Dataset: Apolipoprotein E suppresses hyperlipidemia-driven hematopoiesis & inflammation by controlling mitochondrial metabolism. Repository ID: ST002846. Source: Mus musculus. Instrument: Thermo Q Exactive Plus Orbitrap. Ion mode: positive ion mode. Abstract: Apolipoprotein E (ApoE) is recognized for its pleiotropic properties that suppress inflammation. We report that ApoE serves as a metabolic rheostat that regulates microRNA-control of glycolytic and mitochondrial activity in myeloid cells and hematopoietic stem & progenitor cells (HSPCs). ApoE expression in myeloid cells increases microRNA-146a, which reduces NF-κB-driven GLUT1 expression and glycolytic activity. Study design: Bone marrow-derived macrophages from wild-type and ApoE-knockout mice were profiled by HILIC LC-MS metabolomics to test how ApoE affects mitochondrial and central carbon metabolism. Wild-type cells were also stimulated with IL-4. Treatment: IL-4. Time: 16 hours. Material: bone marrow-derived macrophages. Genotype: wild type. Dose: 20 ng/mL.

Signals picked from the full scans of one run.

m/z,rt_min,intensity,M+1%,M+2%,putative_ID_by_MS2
165.051,2.40,2.9e6,-,-,
64.016,2.43,2.9e6,-,-,
105.042,2.58,3.1e6,-,-,
81.045,2.60,6.2e6,-,-,
132.102,2.60,2.8e6,-,-,
83.060,2.63,1.4e7,-,-,
886.399,2.89,1.8e6,54,18,
702.213,2.89,1.7e6,57,48,
654.331,2.92,7.2e6,36,7,
886.557,2.92,3.2e6,52,-,
884.542,2.92,3.1e6,56,-,
628.194,2.92,2.7e6,52,41,
554.176,2.92,2.5e6,49,30,
680.479,2.92,2.0e6,48,14,
838.557,2.95,3.3e6,56,-,
840.571,2.97,1.7e6,49,26,
399.250,3.03,2.6e7,19,3,Tri(butoxyethyl)phosphate; C18H39O7P [M+H]+
437.206,3.03,2.5e6,21,-,
457.304,3.03,1.9e6,-,-,
338.342,3.03,1.9e6,-,-,
286.238,3.06,3.7e6,19,-,
434.312,3.06,3.7e6,27,-,
269.211,3.06,2.7e6,15,-,
393.286,3.08,8.8e7,23,3,
414.215,3.08,1.2e7,22,6,
376.259,3.08,1.2e7,21,3,
768.536,3.08,6.0e6,53,13,
398.241,3.08,4.8e6,-,-,
272.222,3.08,3.4e6,15,-,
255.196,3.08,2.7e6,14,-,
394.352,3.08,2.2e6,22,-,
336.311,3.08,2.0e6,21,-,
350.326,3.08,1.8e6,22,27,
789.466,3.08,1.7e6,51,18,
452.394,3.08,1.7e6,26,-,
496.421,3.08,1.7e6,-,-,
424.363,3.11,3.0e6,23,-,
482.405,3.11,2.9e6,24,-,
438.379,3.11,2.8e6,29,-,
380.337,3.11,2.2e6,19,-,
503.334,3.11,1.9e6,27,-,
258.207,3.11,1.8e6,18,-,
540.447,3.11,1.7e6,33,-,
83.060,3.14,1.7e7,-,-,
324.274,3.14,1.0e7,17,-,
307.248,3.14,3.7e6,17,-,
345.204,3.14,3.1e6,-,-,
468.389,3.14,3.0e6,28,-,
512.416,3.14,2.7e6,24,-,
329.230,3.14,2.5e6,-,-,
526.431,3.14,2.4e6,31,-,
320.279,3.14,2.0e6,-,-,
332.279,3.14,1.9e6,-,-,
570.457,3.14,1.8e6,29,-,
547.361,3.14,1.8e6,26,-,
296.258,3.14,1.7e6,21,-,
489.319,3.14,1.7e6,28,-,
533.345,3.14,1.7e6,29,-,
306.264,3.17,2.6e6,14,-,
302.233,3.17,1.9e6,20,-,
556.441,3.17,1.9e6,31,-,
249.206,3.17,1.7e6,-,-,
425.136,3.20,1.8e7,22,5,
368.264,3.20,2.6e6,-,-,
421.241,3.20,2.2e6,17,-,
258.170,3.20,2.1e6,-,-,
294.228,3.20,1.9e6,-,-,
283.167,3.20,1.7e6,-,-,
404.207,3.22,4.2e7,24,4,C22H30NO6+
445.233,3.22,1.3e7,24,4,
387.180,3.22,1.0e7,22,-,
391.230,3.22,6.6e6,17,-,
409.162,3.22,4.3e6,20,-,
359.204,3.22,2.6e6,14,-,
324.202,3.22,2.4e6,-,-,
288.217,3.22,2.2e6,15,-,
310.222,3.25,3.1e7,14,2,C14H32NO6+
293.196,3.25,1.5e7,13,-,
331.152,3.25,1.1e7,15,6,
315.178,3.25,7.5e6,12,5,
228.196,3.25,3.8e6,12,-,
105.042,3.31,2.9e6,-,-,
235.154,3.31,2.8e6,9,-,
252.181,3.31,2.6e6,-,-,
316.212,3.33,4.6e6,16,-,
254.160,3.33,4.1e6,7,-,
224.186,3.39,1.2e7,10,-,
207.159,3.39,1.2e7,10,-,
271.152,3.39,5.6e6,11,-,
266.196,3.39,5.3e6,10,-,
249.170,3.39,5.1e6,11,-,
245.115,3.39,5.0e6,10,7,
287.125,3.39,3.9e6,13,-,
212.164,3.39,2.6e6,12,-,
229.141,3.39,2.4e6,-,-,
331.209,3.42,1.6e7,16,2,
309.227,3.42,9.9e6,15,-,
347.183,3.42,8.7e6,17,5,
240.180,3.45,1.6e8,11,1,
261.110,3.45,2.9e7,11,6,
326.253,3.45,1.4e7,13,-,
223.154,3.45,8.9e6,10,-,
245.136,3.45,8.7e6,10,-,
485.358,3.45,2.8e6,27,-,
521.335,3.45,2.6e6,30,31,
282.191,3.45,2.1e6,-,-,
243.183,3.45,2.1e6,31,-,
132.102,3.48,2.8e6,-,-,C6H14NO2+
251.185,3.50,3.0e8,14,1,
273.167,3.50,1.4e8,13,1,
289.141,3.50,7.8e7,13,6,
268.212,3.50,4.0e7,12,1,
83.060,3.50,1.9e7,-,-,
81.045,3.50,7.1e6,-,-,
64.016,3.50,3.8e6,-,-,
105.042,3.50,2.9e6,-,-,
79.990,3.53,4.4e6,-,-,
214.180,3.53,2.8e6,12,-,
251.175,3.53,2.0e6,-,-,
818.604,3.59,5.6e6,49,-,
820.619,3.59,5.5e6,49,-,
822.634,3.59,2.9e6,51,27,
830.569,3.59,2.1e6,44,-,
856.584,3.59,1.7e6,53,-,
810.598,3.61,3.7e7,46,17,
794.604,3.61,3.3e7,50,26,
834.599,3.61,1.1e7,59,-,
792.588,3.61,9.0e6,48,-,
832.585,3.61,8.0e6,53,-,
836.613,3.61,7.8e6,56,-,
766.573,3.61,6.9e6,46,-,
89.842,3.61,2.0e6,-,-,
240.144,3.61,1.9e6,-,-,
780.588,3.61,1.8e6,61,-,
782.568,3.64,8.7e7,50,29,
808.583,3.64,5.0e7,49,-,
768.588,3.64,3.3e7,50,15,
806.569,3.64,2.1e7,50,-,
237.170,3.64,5.3e6,15,-,
86.951,3.64,3.6e6,-,-,
804.552,3.64,2.5e6,49,-,
796.582,3.64,2.3e6,59,-,
820.524,3.64,2.2e6,40,27,
87.063,3.64,1.8e6,-,-,
786.599,3.67,3.9e7,46,17,
193.143,3.67,2.3e7,10,-,
83.060,3.67,1.4e7,-,-,
210.170,3.67,1.3e7,12,-,
215.125,3.67,1.0e7,10,-,
231.099,3.67,9.5e6,12,7,
780.552,3.67,9.4e6,54,-,
744.589,3.67,3.8e6,56,-,
752.556,3.67,2.4e6,39,-,
740.558,3.67,2.2e6,47,-,
794.568,3.67,1.9e6,61,-,
84.508,3.67,1.7e6,-,-,
760.583,3.69,7.0e7,45,12,PC 34:1; C42H82NO8P [M+H]+
758.568,3.69,4.5e7,46,-,
724.527,3.69,7.2e6,46,13,
756.552,3.69,6.1e6,49,-,
746.604,3.69,5.8e6,52,10,
754.536,3.69,5.1e6,49,-,
750.542,3.69,4.9e6,45,-,
772.583,3.69,4.1e6,42,-,
768.552,3.69,4.0e6,43,28,
748.526,3.69,2.4e6,45,-,
84.285,3.69,1.9e6,-,-,
774.597,3.69,1.7e6,54,-,
732.553,3.72,6.5e7,44,14,
730.538,3.72,1.2e7,43,-,
746.568,3.72,8.0e6,46,13,
718.573,3.72,5.2e6,48,-,
718.537,3.72,3.5e6,-,-,
466.175,3.72,3.1e6,-,-,
744.552,3.72,2.5e6,48,-,
198.053,3.72,2.0e6,-,-,
226.165,3.75,1.2e7,-,-,
209.138,3.75,9.0e6,-,-,
704.522,3.75,8.1e6,-,-,
302.233,3.75,3.3e6,12,-,C16H32NO4+
496.340,3.83,3.3e6,24,-,LPC 16:0; C24H50NO7P [M+H]+
343.295,3.83,2.1e6,20,-,Lauramidopropyl betaine; C19H38N2O3 [M+H]+
301.285,3.83,1.9e6,16,-,
524.372,3.83,1.8e6,29,-,LPC 18:0; C26H54NO7P [M+H]+
123.055,4.06,1.8e6,-,-,
217.104,4.14,5.1e6,9,-,
173.078,4.17,3.5e6,-,-,
130.159,4.17,3.1e6,8,-,
300.201,4.20,4.0e6,11,2,
344.227,4.20,2.3e6,12,-,
195.123,4.26,2.9e7,8,1,
212.149,4.26,9.7e6,8,1,
298.096,4.26,8.6e6,11,5,5'-methylthioadenosine; C11H15N5O3S [M+H]+
256.175,4.26,6.8e6,9,1,
239.149,4.26,4.6e6,10,-,
173.078,4.26,3.8e6,6,-,
83.060,4.28,1.6e7,-,-,
151.096,4.28,1.0e7,6,-,
168.123,4.28,6.6e6,-,-,
123.055,4.34,1.5e7,6,-,
101.071,4.37,2.8e6,5,-,
81.045,4.40,6.0e6,-,-,
83.060,4.51,1.7e7,-,-,
122.081,4.51,3.3e6,-,-,
132.102,4.51,2.9e6,-,-,
81.045,4.65,6.5e6,5,-,
267.145,4.65,2.8e6,-,-,
144.982,4.65,2.6e6,-,-,
83.060,4.82,1.7e7,-,-,
239.175,4.88,1.2e7,15,-,
170.081,5.02,1.9e7,-,-,
81.045,5.05,6.6e6,-,-,
95.060,5.05,1.9e6,-,-,
170.081,5.10,2.1e7,9,-,
208.154,5.10,4.6e6,8,-,
79.990,5.19,4.0e6,2,-,
79.990,5.42,4.3e6,-,-,
105.042,5.42,3.8e6,5,-,
95.060,5.42,1.7e6,-,-,
64.016,5.44,4.0e6,-,-,
202.180,5.61,2.9e7,12,-,4-Hydroxy-1-(2-hydroxyethyl)-2;2;6;6-tetramethylpiperidine; C11H23NO2 [M+H]+
64.016,5.61,3.9e6,2,-,
132.102,5.61,2.5e6,-,-,
167.093,5.64,3.1e6,-,-,
64.016,5.70,3.8e6,-,-,
181.028,5.70,2.6e6,7,-,
81.045,6.01,2.4e6,-,-,
81.045,6.27,3.1e6,-,-,
83.060,6.38,8.8e6,-,-,
64.016,6.41,3.5e6,-,-,
136.048,6.47,1.7e6,-,-,
227.125,6.49,4.6e6,7,-,
181.028,6.49,3.0e6,-,-,
114.066,6.66,2.8e7,5,-,C4H8N3O+
83.060,6.72,1.1e7,-,-,
81.045,6.72,3.6e6,-,-,
165.051,6.72,1.8e6,9,14,
170.081,6.77,1.4e7,10,1,
158.154,6.83,9.3e6,10,-,
246.170,6.86,7.9e6,13,1,
74.096,6.95,8.1e6,4,-,
199.180,6.95,2.9e6,12,-,
83.060,6.98,1.0e7,-,-,
185.165,6.98,4.0e6,10,-,
74.096,7.01,5.3e6,6,-,
232.154,7.27,5.0e6,10,-,
104.107,7.33,2.0e7,-,-,
188.070,7.33,2.4e6,-,-,
205.097,7.38,9.9e6,12,-,Tryptophan; C11H12N2O2 [M+H]+
104.107,7.41,7.3e8,0,-,
105.110,7.41,4.0e7,2,-,
148.114,7.41,1.2e7,5,-,
147.117,7.41,3.2e6,7,19,
104.110,7.44,5.3e6,-,-,
104.110,7.44,4.0e6,-,-,
104.103,7.44,3.4e6,-,-,
104.067,7.44,1.7e6,-,-,
132.102,7.47,7.7e7,6,-,
166.086,7.47,5.7e7,9,-,
120.081,7.47,7.5e6,10,-,
86.096,7.47,4.5e6,-,-,
144.982,7.47,4.1e6,-,-,
719.056,7.47,2.6e6,6,-,
146.980,7.53,1.8e6,-,-,
144.982,7.61,5.2e6,-,-,
713.065,7.64,1.3e7,-,-,
715.062,7.64,1.0e7,-,-,
717.059,7.67,5.8e6,-,-,
90.091,7.67,1.7e6,-,-,
711.068,7.75,1.1e7,-,-,
709.071,7.75,5.5e6,8,-,
133.105,7.75,4.1e6,-,-,
144.982,7.81,6.3e6,-,-,
218.139,7.84,2.0e7,11,1,C10H20NO4+
86.096,7.84,5.2e6,5,-,
86.096,7.92,4.8e6,6,-,
265.112,7.95,1.7e6,12,3,C12H17N4OS+
335.106,8.01,2.5e6,17,4,
144.982,8.06,9.4e6,4,42,
220.118,8.09,1.2e7,8,-,
133.032,8.09,2.7e6,10,7,
209.102,8.09,1.8e6,-,-,
83.060,8.12,1.1e7,-,-,
353.116,8.12,9.1e6,15,3,
158.117,8.12,3.1e6,8,-,
64.016,8.12,2.4e6,-,-,
106.086,8.12,1.8e6,-,-,
150.058,8.15,4.5e7,5,4,Methionine; C5H11NO2S [M+H]+
198.087,8.15,3.4e6,9,-,
181.028,8.15,3.2e6,5,-,
262.165,8.15,2.8e6,11,-,
118.091,8.15,2.4e6,5,53,
170.081,8.15,2.4e6,10,-,
105.042,8.15,2.2e6,4,-,
90.055,8.15,2.2e6,4,-,
118.086,8.17,3.5e8,0,-,
119.089,8.17,2.0e7,2,-,
134.117,8.17,3.0e6,7,-,
144.102,8.17,3.0e6,7,-,
83.060,8.20,1.0e7,-,-,
315.166,8.20,6.5e6,-,-,
235.165,8.20,5.6e6,-,-,
81.045,8.20,3.2e6,-,-,
176.139,8.23,2.1e7,7,-,
96.922,8.23,4.0e6,-,-,
104.107,8.23,3.2e6,5,-,
140.068,8.23,2.9e6,6,-,
79.990,8.26,5.4e7,-,-,
262.758,8.26,5.6e6,-,-,
260.761,8.26,4.4e6,-,-,
336.690,8.26,2.7e6,-,-,
264.755,8.26,2.3e6,-,-,
334.693,8.26,1.8e6,-,-,
156.042,8.28,1.7e8,6,7,
273.121,8.28,3.1e7,-,-,
186.828,8.34,1.4e7,-,-,
188.825,8.34,1.1e7,-,-,
190.823,8.34,2.8e6,-,-,
122.924,8.34,1.7e6,-,-,
112.896,8.37,2.2e8,-,-,
114.893,8.37,1.1e8,-,-,
166.951,8.37,1.6e7,-,-,
284.805,8.37,1.5e7,2,83,
116.891,8.37,1.3e7,-,-,
288.800,8.37,4.3e6,-,-,
139.914,8.37,2.6e6,-,-,
360.735,8.37,2.3e6,-,-,
264.927,8.37,2.3e6,-,-,
168.949,8.37,2.2e6,-,-,
358.737,8.37,1.9e6,-,-,
382.782,8.39,5.0e6,6,95,
580.733,8.39,2.2e6,13,49,
308.849,8.42,5.3e7,4,58,
406.826,8.42,1.4e7,7,63,
504.803,8.42,7.8e6,9,71,
312.845,8.42,5.4e6,5,10,
602.780,8.42,4.2e6,-,-,
480.759,8.42,3.4e6,7,95,
336.889,8.42,2.4e6,-,-,
410.821,8.42,2.2e6,-,-,
578.735,8.42,1.9e6,-,-,
386.777,8.42,1.9e6,-,-,
318.878,8.42,1.8e6,-,-,
136.940,8.45,2.8e8,2,15,
234.917,8.45,1.6e8,4,22,
79.990,8.45,9.0e7,2,9,
332.894,8.45,8.5e7,6,28,
210.873,8.45,2.8e7,2,51,
430.871,8.45,2.2e7,9,33,
528.848,8.45,1.1e7,12,48,
626.824,8.45,5.9e6,12,56,
604.778,8.45,3.4e6,13,32,
389.951,8.45,2.5e6,-,-,
724.800,8.45,2.2e6,16,56,
238.913,8.45,2.1e6,-,-,
214.868,8.45,2.0e6,-,-,
700.756,8.45,2.0e6,20,106,
267.930,8.45,1.9e6,-,-,
196.961,8.45,1.7e6,-,-,
193.998,8.48,1.8e7,5,14,
257.993,8.48,5.8e6,9,-,
291.975,8.48,4.6e6,7,22,
340.055,8.48,3.4e6,12,14,
136.946,8.48,1.8e6,-,-,
316.920,8.50,2.1e7,-,-,
292.876,8.50,1.3e7,-,-,
182.081,8.50,1.1e7,10,-,C9H12NO3+
242.079,8.50,9.3e6,9,7,
204.123,8.50,7.5e6,10,-,
414.897,8.50,7.2e6,-,-,
294.873,8.50,6.4e6,-,-,
64.016,8.50,5.2e6,-,-,
318.918,8.50,4.4e6,-,-,
390.852,8.50,3.7e6,-,-,
268.831,8.50,2.9e6,-,-,
512.874,8.50,2.9e6,-,-,
72.081,8.50,2.9e6,-,-,
392.850,8.50,2.0e6,-,-,
488.829,8.50,1.9e6,-,-,
416.895,8.50,1.8e6,-,-,
218.943,8.53,6.7e7,4,14,
120.966,8.53,4.8e7,-,-,
96.922,8.53,3.1e7,-,-,
105.042,8.53,2.7e7,-,-,
98.919,8.53,9.3e6,-,-,
178.024,8.53,9.0e6,-,-,
178.925,8.53,8.4e6,-,-,
194.899,8.53,7.0e6,-,-,
150.977,8.53,3.7e6,-,-,
122.964,8.53,3.4e6,-,-,
196.896,8.53,2.9e6,-,-,
170.854,8.53,2.1e6,-,-,
161.993,8.53,1.8e6,-,-,
284.972,8.56,7.0e7,-,-,
202.969,8.56,6.0e7,-,-,
366.975,8.56,3.3e7,8,5,
448.978,8.56,1.8e7,-,-,
162.050,8.56,1.1e7,4,-,
530.981,8.56,1.1e7,-,-,
612.983,8.56,5.4e6,-,-,
